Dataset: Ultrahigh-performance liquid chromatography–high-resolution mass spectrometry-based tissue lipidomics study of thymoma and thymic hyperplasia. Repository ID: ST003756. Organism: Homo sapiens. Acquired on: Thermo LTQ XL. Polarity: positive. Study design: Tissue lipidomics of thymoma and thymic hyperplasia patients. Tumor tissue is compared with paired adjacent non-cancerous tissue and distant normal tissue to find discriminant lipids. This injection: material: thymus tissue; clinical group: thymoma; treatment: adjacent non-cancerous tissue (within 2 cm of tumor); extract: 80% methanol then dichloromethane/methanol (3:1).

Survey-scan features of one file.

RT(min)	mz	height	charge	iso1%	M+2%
17.54	156.101	1.4e3	-	-	-
17.56	925.758	5.3e3	1	57	-
17.56	848.801	3.7e3	-	-	-
17.56	146.173	2.4e3	-	-	-
17.56	178.158	2.4e3	-	-	-
17.56	819.722	2.3e3	-	-	-
17.56	524.622	1.6e3	-	-	-
17.56	190.791	1.6e3	-	-	-
17.56	139.086	1.6e3	-	-	-
17.56	615.573	1.4e3	-	-	-
17.58	429.275	4.0e3	-	-	-
17.58	241.468	2.0e3	-	-	-
17.58	189.102	1.4e3	-	-	-
17.58	170.117	1.4e3	-	-	-
17.59	957.864	5.2e3	-	-	-
17.59	121.117	3.3e3	-	-	-
17.59	965.862	2.7e3	-	-	-
17.59	142.049	2.4e3	-	-	-
17.59	1040.989	2.2e3	-	-	-
17.59	922.841	2.1e3	-	-	-
17.59	198.655	1.8e3	-	-	-
17.61	984.892	2.4e3	-	-	-
17.61	160.133	2.3e3	-	-	-
17.61	294.206	2.1e3	-	-	-
17.61	239.148	2.1e3	-	-	-
17.61	859.764	2.1e3	-	-	-
17.61	135.002	2.1e3	-	-	-
17.61	286.237	2.0e3	-	-	-
17.61	236.167	1.8e3	-	-	-
17.63	198.649	4.0e3	-	-	-
17.63	388.252	1.8e3	-	-	-
17.65	198.652	3.5e3	-	-	-
17.65	129.065	2.2e3	-	-	-
17.65	131.162	1.5e3	-	-	-
17.66	922.864	2.9e3	-	-	-
17.66	391.272	2.5e3	-	-	-
17.66	103.094	2.4e3	-	-	-
17.66	361.364	2.2e3	-	-	-
17.66	880.800	2.0e3	-	-	-
17.66	888.834	1.8e3	-	-	-
17.66	391.292	1.7e3	-	-	-
17.66	156.137	1.6e3	-	-	-
17.68	945.864	3.4e3	-	-	-
17.68	864.831	3.0e3	-	-	-
17.68	517.427	2.8e3	-	-	-
17.68	599.577	2.5e3	-	-	-
17.68	103.049	1.9e3	-	-	-
17.68	924.801	1.9e3	-	-	-
17.68	171.076	1.8e3	-	-	-
17.68	844.734	1.8e3	-	-	-
17.68	296.258	1.6e3	-	-	-
17.68	155.081	1.6e3	-	-	-
17.68	384.934	1.6e3	-	-	-
17.68	720.551	1.4e3	-	-	-
17.70	100.986	6.3e3	-	-	-
17.70	901.757	3.5e3	1	63	-
17.70	890.850	2.1e3	-	-	-
17.70	1010.893	1.8e3	-	-	-
17.71	836.803	4.6e3	1	53	-
17.71	862.819	3.7e3	1	76	-
17.71	972.894	2.9e3	-	-	-
17.71	891.852	2.1e3	-	-	-
17.71	130.049	2.1e3	-	-	-
17.71	402.392	2.0e3	-	-	-
17.71	287.073	1.9e3	-	-	-
17.71	306.242	1.8e3	-	-	-
17.73	281.165	2.6e3	-	-	-
17.73	908.837	2.4e3	-	-	-
17.73	994.327	1.8e3	-	-	-
17.73	368.423	1.7e3	-	-	-
17.73	121.127	1.7e3	-	-	-
17.73	628.548	1.6e3	-	-	-
17.75	806.791	4.0e3	-	-	-
17.75	279.151	3.0e3	-	-	-
17.75	132.112	2.6e3	-	-	-
17.75	767.692	2.0e3	-	-	-
17.75	127.086	1.8e3	-	-	-
17.75	461.270	1.7e3	-	-	-
17.75	852.777	1.7e3	-	-	-
17.75	386.929	1.5e3	-	-	-
17.77	850.814	2.5e3	-	-	-
17.77	916.903	2.5e3	-	-	-
17.77	664.453	2.1e3	-	-	-
17.77	202.107	2.0e3	-	-	-
17.77	125.031	1.8e3	-	-	-
17.78	847.289	2.6e3	-	-	-
17.78	178.159	1.9e3	-	-	-
17.78	878.849	1.9e3	-	-	-
17.78	126.065	1.8e3	-	-	-
17.80	103.877	4.9e3	-	-	-
17.80	132.104	1.6e3	-	-	-
17.82	100.874	5.7e3	-	-	-
17.82	959.878	4.8e3	-	-	-
17.82	163.132	2.4e3	-	-	-
17.82	196.834	1.6e3	-	-	-
17.82	1142.257	1.5e3	-	-	-
17.82	181.133	1.5e3	-	-	-
17.84	279.154	2.8e3	-	-	-
17.84	124.058	2.4e3	-	-	-
17.84	962.945	1.7e3	-	-	-
17.89	429.298	3.5e3	-	-	-
17.89	150.112	2.5e3	-	-	-
17.89	296.976	1.9e3	-	-	-
17.89	908.255	1.5e3	-	-	-
17.91	924.884	3.3e3	-	-	-
17.91	215.093	2.3e3	-	-	-
